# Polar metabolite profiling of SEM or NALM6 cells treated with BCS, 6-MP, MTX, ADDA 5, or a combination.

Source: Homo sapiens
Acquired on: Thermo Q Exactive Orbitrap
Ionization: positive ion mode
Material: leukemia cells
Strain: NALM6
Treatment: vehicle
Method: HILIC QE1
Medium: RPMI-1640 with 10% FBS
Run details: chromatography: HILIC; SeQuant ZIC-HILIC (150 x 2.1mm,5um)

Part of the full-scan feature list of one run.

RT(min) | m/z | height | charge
16.95 | 293.004 | 4.0e4 | -
16.95 | 140.959 | 3.7e4 | -
16.95 | 398.178 | 3.2e4 | -
16.98 | 273.167 | 3.8e4 | -
16.98 | 185.184 | 3.7e4 | -
16.98 | 249.107 | 3.6e4 | -
16.98 | 123.091 | 3.6e4 | -
17.00 | 314.195 | 3.3e4 | -
17.06 | 169.086 | 4.3e4 | -
17.11 | 230.027 | 5.1e4 | -
17.11 | 416.263 | 5.0e4 | -
17.11 | 193.133 | 4.1e4 | -
17.11 | 215.139 | 4.0e4 | -
17.11 | 179.045 | 3.8e4 | -
17.14 | 298.993 | 3.8e4 | -
17.14 | 428.275 | 3.8e4 | -
17.14 | 262.143 | 3.8e4 | -
17.17 | 168.069 | 4.0e4 | -
17.19 | 710.363 | 6.2e4 | -
17.22 | 248.196 | 5.8e4 | -
17.22 | 227.127 | 4.7e4 | -
17.22 | 227.073 | 4.4e4 | -
17.25 | 261.120 | 3.4e4 | -
17.28 | 230.065 | 3.9e4 | -
17.33 | 155.118 | 4.1e4 | -
17.36 | 182.117 | 4.5e4 | -
